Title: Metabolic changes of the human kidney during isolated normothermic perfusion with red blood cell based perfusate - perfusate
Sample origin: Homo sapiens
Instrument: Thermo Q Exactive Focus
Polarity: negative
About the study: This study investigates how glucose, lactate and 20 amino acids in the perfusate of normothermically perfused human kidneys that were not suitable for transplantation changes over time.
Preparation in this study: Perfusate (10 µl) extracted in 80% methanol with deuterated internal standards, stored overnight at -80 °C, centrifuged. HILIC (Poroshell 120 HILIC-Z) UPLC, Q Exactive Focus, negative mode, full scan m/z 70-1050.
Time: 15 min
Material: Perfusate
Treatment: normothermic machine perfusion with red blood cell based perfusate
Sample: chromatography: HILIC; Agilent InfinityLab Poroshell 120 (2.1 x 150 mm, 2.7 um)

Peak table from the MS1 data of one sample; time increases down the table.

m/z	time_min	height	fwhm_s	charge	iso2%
259.864	0.32	8.8e4	3	-	-
412.715	0.32	7.6e4	2	-	-
203.904	0.32	7.4e4	2	-	-
200.858	0.32	6.9e4	2	-	-
74.033	0.32	6.9e4	69	-	-
614.559	0.32	6.8e4	1	-	-
215.138	0.32	6.6e4	12	-	-
415.695	0.32	6.6e4	2	-	-
262.818	0.32	6.4e4	1	-	-
336.766	0.32	6.2e4	2	-	-
142.924	0.32	6.2e4	6	-	-
187.051	0.32	6.0e4	12	-	-
137.940	0.32	5.7e4	2	-	-
107.426	0.32	5.7e4	2	-	-
698.480	0.32	5.5e4	1	-	-
362.743	0.32	5.3e4	3	-	-
150.056	0.32	5.2e4	3	-	-
199.076	0.32	5.2e4	2	-	-
109.422	0.32	5.1e4	2	-	-
697.480	0.32	5.1e4	2	-	-
177.055	0.32	5.0e4	2	-	-
100.933	0.32	5.0e4	2	-	-
272.794	0.32	5.0e4	2	-	-
287.994	0.32	4.8e4	1	-	-
256.820	0.32	4.7e4	2	-	-
139.051	0.32	4.5e4	2	-	-
127.897	0.32	4.4e4	5	-	-
186.925	0.32	4.4e4	2	-	-
228.066	0.32	4.3e4	2	-	-
442.701	0.32	4.3e4	2	-	-
225.854	0.32	4.2e4	2	-	-
126.056	0.32	4.1e4	4	-	-
83.025	0.32	4.0e4	5	-	-
155.071	0.32	3.3e4	2	-	-
81.046	0.33	1.5e5	68	-	-
138.890	0.33	8.8e4	7	-	-
175.124	0.33	8.8e4	71	-	-
125.900	0.33	8.7e4	6	-	-
147.946	0.33	7.3e4	6	-	-
138.910	0.33	7.1e4	7	-	-
238.815	0.33	6.0e4	4	-	-
301.831	0.33	5.0e4	6	-	-
520.678	0.33	4.8e4	2	-	-
147.005	0.33	4.2e4	14	-	-
155.046	0.33	4.1e4	3	-	-
297.781	0.33	4.1e4	3	-	-
122.024	0.33	4.1e4	3	-	-
131.916	0.33	3.7e4	2	-	-
183.102	0.33	3.2e4	3	-	-
148.096	0.33	1.0e5	72	-	-
257.846	0.33	7.2e4	6	-	-
141.067	0.33	5.4e4	7	-	-
145.050	0.33	4.0e4	65	-	-
293.836	0.33	3.5e4	8	-	-
420.752	0.34	4.8e4	5	-	-
220.178	0.34	3.7e4	8	-	-
187.097	0.34	3.6e4	8	-	-
156.921	0.34	1.2e5	15	-	-
209.129	0.34	5.8e4	17	-	-
183.097	0.35	8.7e4	70	-	-
163.008	0.35	3.5e4	43	-	-
239.836	0.35	3.1e4	5	-	-
161.935	0.35	1.2e5	10	1	-
416.815	0.35	7.9e4	6	-	-
136.898	0.35	6.1e4	4	-	-
398.805	0.35	3.2e4	4	-	-
200.911	0.35	3.2e4	13	-	-
292.836	0.36	1.7e5	10	-	-
162.931	0.36	5.1e4	10	-	-
337.796	0.36	4.2e4	15	-	-
223.872	0.37	4.3e4	10	-	-
201.906	0.37	2.5e5	10	1	-
158.956	0.37	9.2e4	70	-	-
87.045	0.39	1.9e5	58	-	-
174.887	0.39	4.8e4	16	-	-
112.001	0.39	3.8e4	12	-	-
334.797	0.39	3.3e4	16	-	-
316.890	0.40	1.4e5	15	-	-
156.005	0.40	8.5e4	69	-	-
96.986	0.40	7.2e4	4	-	-
192.078	0.40	4.4e4	68	-	-
264.944	0.40	3.9e4	27	-	-
315.893	0.40	3.7e4	15	-	-
152.035	0.40	2.1e5	25	1	-
96.977	0.40	6.0e4	68	-	-
338.795	0.40	4.5e4	15	-	-
76.970	0.41	7.3e4	60	-	-
340.795	0.41	5.8e4	14	-	-
156.103	0.41	3.2e4	48	-	-
394.867	0.42	7.9e4	15	-	-
116.895	0.42	3.7e4	8	-	-
221.874	0.42	6.1e4	13	-	-
194.856	0.44	6.7e4	29	-	-
317.889	0.44	4.0e4	12	-	-
196.853	0.48	5.3e4	52	-	-
143.915	0.49	5.2e4	45	-	-
96.986	0.49	8.0e4	24	-	-
151.043	0.52	4.7e4	47	-	-
332.084	0.53	4.7e4	67	-	-
125.900	0.54	4.3e4	19	-	-
134.080	0.54	4.0e4	62	-	-
172.958	0.58	2.6e5	85	-	-
196.903	0.58	1.0e5	66	-	-
238.870	0.58	3.9e4	34	-	-
237.871	0.62	3.8e4	38	-	-
287.081	0.63	6.4e4	24	1	-
240.871	0.63	5.5e4	37	-	-
272.883	0.63	4.6e4	40	-	-
156.012	0.64	3.5e4	67	-	-
234.872	0.67	3.6e4	42	-	-
83.033	0.69	9.8e4	72	-	-
95.980	0.69	9.0e4	67	-	-
192.911	0.70	1.3e5	66	-	-
156.998	0.73	1.4e5	70	-	-
101.981	0.82	5.1e4	64	-	-
125.900	0.82	3.5e4	6	-	-
125.900	0.86	3.6e4	3	-	-
141.924	0.91	6.6e4	50	-	-
217.878	0.91	3.7e4	51	-	-
96.986	0.94	9.1e4	22	-	-
173.957	0.95	3.2e4	67	-	-
140.986	0.96	6.1e4	69	-	-
98.967	0.96	4.5e4	68	-	-
154.947	0.98	3.6e4	67	-	-
157.976	0.99	3.5e4	59	-	-
134.973	1.00	9.9e4	63	-	-
100.985	1.01	5.6e4	63	-	-
433.140	1.04	4.2e4	4	1	-
246.950	1.05	5.4e4	4	-	-
200.020	1.06	6.6e4	3	-	-
259.028	1.08	2.7e5	3	1	-
371.055	1.08	3.7e4	50	1	-
151.040	1.11	1.4e5	5	-	-
293.179	1.11	2.5e5	4	1	-
358.057	1.11	9.5e4	4	-	-
279.163	1.11	5.5e4	4	-	-
271.064	1.11	5.3e4	5	-	-
272.072	1.11	4.9e4	5	-	-
337.205	1.11	4.1e4	5	-	-
222.077	1.11	3.9e4	3	-	-
295.062	1.11	3.5e4	3	-	-
373.005	1.11	3.4e4	4	-	-
309.174	1.12	1.9e5	4	1	-
353.200	1.13	1.0e5	4	1	-
188.986	1.13	5.2e4	4	-	-
208.926	1.13	4.4e4	4	-	-
206.929	1.13	6.8e4	4	-	-
183.005	1.15	5.3e4	4	-	-
397.226	1.15	3.8e4	4	-	-
223.097	1.15	1.7e5	3	-	-
452.008	1.15	1.5e5	4	1	20
172.991	1.17	8.4e4	4	-	-
182.009	1.17	7.7e4	4	-	-
216.981	1.17	3.4e4	4	-	-
190.859	1.19	3.7e4	53	-	-
315.136	1.19	3.4e4	4	-	-
369.174	1.20	6.0e4	4	-	-
162.982	1.20	5.6e4	69	-	-
374.053	1.20	4.0e4	4	-	-
155.874	1.21	1.9e5	4	-	-
210.088	1.21	1.5e5	71	-	-
157.872	1.21	9.6e4	4	-	-
283.110	1.21	4.2e4	3	-	-
179.918	1.21	4.1e4	4	-	-
695.310	1.24	2.6e5	17	1	9
238.077	1.24	1.8e5	5	2	-
181.134	1.24	5.0e4	3	-	-
253.090	1.24	3.5e4	5	-	-
215.122	1.25	1.2e5	4	-	-
241.144	1.25	3.3e4	4	-	-
126.905	1.27	1.1e5	5	-	-
91.022	1.27	1.3e5	2	-	-
116.010	1.27	6.7e4	71	-	-
433.084	1.27	3.1e4	6	-	-
239.092	1.28	9.8e4	4	-	-
387.097	1.28	6.6e4	5	1	-
388.155	1.28	5.6e4	4	-	-
357.068	1.28	4.5e4	5	-	-
214.047	1.28	3.9e4	55	-	-
99.006	1.29	1.1e5	66	-	-
274.039	1.29	2.0e5	4	1	-
367.212	1.30	1.8e5	4	1	-
176.983	1.30	1.2e5	68	-	-
194.939	1.30	3.7e4	58	-	-
262.091	1.30	5.6e4	4	-	-
339.000	1.30	5.1e4	5	-	-
368.081	1.30	4.2e4	58	-	-
359.083	1.30	4.0e4	4	-	-
239.024	1.30	3.8e4	3	-	-
373.099	1.30	3.4e4	4	-	-
92.034	1.31	5.4e4	66	-	-
452.072	1.31	3.9e4	3	-	-
433.066	1.31	3.3e4	5	-	-
359.047	1.32	1.4e5	4	1	15
270.098	1.32	6.3e4	3	-	-
130.957	1.32	3.8e4	64	-	-
344.037	1.32	3.4e4	56	-	-
358.057	1.32	3.4e4	11	-	-
239.085	1.32	1.7e5	4	-	-
285.065	1.32	5.8e4	4	-	-
285.207	1.33	2.5e5	4	1	-
255.117	1.33	2.0e5	4	1	-
285.091	1.33	5.0e4	5	-	-
234.096	1.33	4.2e4	4	-	-
243.053	1.33	3.2e4	8	-	-
96.986	1.34	7.7e4	6	-	-
192.066	1.34	1.9e5	5	-	-
251.092	1.34	1.5e5	3	1	-
152.986	1.34	4.7e4	4	-	-
141.011	1.35	1.6e5	11	-	-
182.988	1.36	3.4e4	8	-	-
229.101	1.36	6.2e4	5	-	-
338.064	1.36	4.8e4	9	-	-
255.081	1.36	4.0e4	4	-	-
239.140	1.36	3.7e4	4	-	-
153.103	1.38	3.7e4	5	-	-
181.992	1.38	4.3e4	3	-	-
225.069	1.39	1.7e5	7	-	-
158.061	1.40	2.1e5	9	-	-
259.028	1.40	9.2e4	15	-	-
253.098	1.40	3.2e4	2	-	-
221.104	1.40	2.1e5	72	1	-
250.054	1.40	1.4e5	3	-	-
445.200	1.40	3.9e4	3	-	-
331.264	1.41	2.4e5	6	1	-
226.061	1.41	1.2e5	7	-	-
227.059	1.41	1.1e5	7	-	-
299.201	1.41	3.9e4	3	-	-
191.071	1.42	3.9e4	2	-	-
211.046	1.43	9.6e4	7	-	-
232.000	1.43	8.2e4	15	-	-
257.939	1.43	7.8e4	69	-	-
452.008	1.43	7.6e4	13	-	-
395.389	1.43	4.6e4	4	-	-
158.126	1.43	4.0e4	68	-	-
376.073	1.43	3.9e4	3	-	-
399.220	1.44	8.9e4	4	-	-
171.831	1.44	7.5e4	64	-	-
191.108	1.44	3.9e4	69	-	-
188.010	1.45	5.0e4	9	-	-
161.072	1.45	4.9e4	17	-	-
163.840	1.45	4.8e4	4	-	-
316.999	1.45	3.6e4	3	-	-
304.034	1.45	3.3e4	2	-	-
172.991	1.46	8.2e4	11	-	-
212.002	1.46	7.3e4	4	-	-
389.290	1.46	6.4e4	11	-	-
232.059	1.46	5.5e4	5	-	-
185.118	1.46	4.1e4	4	-	-
302.220	1.46	2.4e5	4	-	-
345.281	1.46	2.2e5	4	-	-
298.046	1.46	2.1e5	6	-	-
431.087	1.46	1.8e5	7	-	-
445.084	1.46	1.8e5	9	-	-
359.047	1.46	1.6e5	5	-	-
251.092	1.46	1.3e5	5	-	-
381.173	1.46	1.1e5	3	-	-
397.351	1.46	1.0e5	12	-	-
319.152	1.46	8.8e4	14	-	-
361.235	1.46	8.0e4	4	-	-
235.120	1.46	7.8e4	70	-	-
521.315	1.46	7.5e4	3	-	-
568.334	1.46	7.2e4	4	-	-
357.937	1.46	6.9e4	6	-	-
383.189	1.46	6.8e4	3	-	-
243.036	1.46	6.8e4	4	-	-
324.052	1.46	6.7e4	70	-	-
390.076	1.46	6.3e4	3	-	-
365.231	1.46	6.0e4	4	-	-
227.130	1.46	4.1e4	7	-	-
332.915	1.46	3.4e4	5	-	-
91.022	1.47	1.9e5	6	-	-
169.834	1.47	1.3e5	65	-	-
242.038	1.47	1.1e5	5	-	-
447.296	1.47	1.0e5	4	-	-
312.299	1.47	8.9e4	3	-	-
330.919	1.47	8.5e4	6	-	-
119.061	1.47	8.4e4	73	-	-
150.075	1.47	8.2e4	6	-	-
317.224	1.47	8.2e4	3	-	-
250.145	1.47	7.4e4	23	-	-
433.103	1.47	5.8e4	2	-	-
431.032	1.47	5.6e4	4	-	-
344.244	1.47	5.5e4	4	-	-
206.163	1.47	5.5e4	15	-	-
194.082	1.47	4.9e4	4	-	-
150.002	1.47	4.7e4	6	-	-
150.009	1.47	4.7e4	5	-	-
300.025	1.47	3.0e5	4	-	-
315.057	1.47	2.9e5	5	-	-
243.097	1.47	2.2e5	6	-	-
339.253	1.47	1.4e5	3	1	96
274.039	1.47	1.3e5	6	-	-
162.056	1.47	1.2e5	6	-	-
275.076	1.47	1.0e5	14	-	-
411.384	1.47	9.9e4	5	-	-
433.012	1.47	9.8e4	4	-	-
96.986	1.47	9.1e4	9	-	-
119.947	1.47	8.8e4	20	-	-
246.075	1.47	8.5e4	2	-	-
137.072	1.47	7.9e4	73	-	-
397.368	1.47	7.6e4	4	-	-
449.043	1.47	7.4e4	4	-	-
159.075	1.47	7.4e4	71	-	-
337.311	1.47	6.7e4	5	-	-
359.083	1.47	6.1e4	3	-	-
136.040	1.47	5.7e4	10	-	-
563.504	1.48	2.8e5	3	1	-
565.520	1.48	2.3e5	3	1	-
539.505	1.48	2.1e5	3	-	-
233.154	1.48	2.1e5	17	-	-
329.269	1.48	2.1e5	4	-	-
421.281	1.48	2.0e5	2	-	-
561.489	1.48	1.8e5	3	1	-
295.264	1.48	1.6e5	5	-	-
387.097	1.48	1.6e5	5	-	-
145.077	1.48	1.5e5	72	-	-
325.238	1.48	1.4e5	4	-	-
349.204	1.48	1.3e5	3	-	-
297.280	1.48	1.0e5	4	-	-
218.876	1.48	8.3e4	2	-	-
181.036	1.48	7.9e4	4	-	-
507.030	1.48	7.8e4	4	-	-
585.487	1.48	7.0e4	3	-	-
371.120	1.48	6.9e4	5	-	-
169.050	1.48	6.4e4	14	-	-
259.092	1.48	5.4e4	3	-	-
272.187	1.48	5.0e4	4	-	-
185.996	1.48	4.8e4	9	-	-
285.090	1.48	3.9e4	4	-	-
311.295	1.48	2.8e5	5	-	-
535.473	1.48	2.7e5	3	1	-
161.097	1.48	2.5e5	5	-	-
146.025	1.48	1.5e5	7	-	-
355.158	1.48	1.4e5	2	-	-
167.836	1.48	1.3e5	65	-	-
365.267	1.48	1.2e5	4	-	-
540.508	1.48	1.2e5	2	-	-
216.880	1.48	1.2e5	42	-	-
185.028	1.48	1.1e5	3	-	-
357.013	1.48	1.1e5	3	-	-
314.990	1.48	9.4e4	2	-	-
169.087	1.48	9.4e4	8	-	-
232.993	1.48	6.3e4	12	-	-
194.093	1.48	5.6e4	71	-	-
301.022	1.49	2.4e5	4	-	-
245.895	1.49	2.1e5	2	-	-
305.239	1.49	1.9e5	5	-	-
363.251	1.49	1.8e5	5	1	-
389.076	1.49	1.7e5	5	-	-
317.054	1.49	1.7e5	3	-	-
375.024	1.49	1.5e5	4	-	-
258.100	1.49	1.5e5	5	-	-
509.457	1.49	1.4e5	1	-	-
380.032	1.49	1.4e5	3	-	-
358.241	1.49	1.2e5	2	-	-
559.473	1.49	1.2e5	3	-	-
377.003	1.49	1.1e5	3	-	-
521.082	1.49	1.1e5	5	-	-
275.201	1.49	1.1e5	3	-	-
495.299	1.49	1.0e5	2	-	-
155.071	1.49	8.1e4	5	-	-
542.318	1.49	7.8e4	2	-	-
125.061	1.49	7.4e4	7	-	-
152.986	1.49	6.0e4	3	-	-
439.379	1.49	5.9e4	3	-	-
209.118	1.49	5.5e4	6	-	-
536.626	1.49	2.7e5	2	-	-
249.186	1.49	2.4e5	2	-	-
301.005	1.49	2.3e5	4	-	-
538.642	1.49	1.8e5	2	-	-
509.604	1.49	1.8e5	2	-	-
534.610	1.49	1.8e5	1	-	-
251.202	1.49	1.7e5	2	-	-
420.418	1.49	1.6e5	2	-	-
508.595	1.49	1.3e5	1	-	-
138.019	1.49	1.3e5	20	-	-
226.007	1.49	1.3e5	4	-	-
182.046	1.49	1.2e5	2	-	-
349.352	1.49	1.2e5	2	-	-
358.992	1.49	1.0e5	3	-	-
211.134	1.49	9.2e4	8	-	-
441.394	1.49	5.9e4	3	-	-
188.986	1.49	5.1e4	17	-	-
508.743	1.50	2.6e5	1	-	-
238.343	1.50	2.5e5	2	-	-
295.227	1.50	2.4e5	2	-	-
110.976	1.50	2.2e5	6	-	-
313.238	1.50	2.1e5	3	-	-
309.172	1.50	2.0e5	6	-	-
248.080	1.50	1.7e5	2	-	-
447.347	1.50	1.7e5	2	-	-
287.222	1.50	1.5e5	2	-	-
222.315	1.50	1.4e5	2	-	-
495.406	1.50	1.4e5	2	-	-
249.162	1.50	1.2e5	2	-	-
247.171	1.50	1.1e5	2	-	-
250.343	1.50	1.1e5	2	-	-
195.139	1.50	1.0e5	4	-	-
143.071	1.50	9.7e4	4	-	-
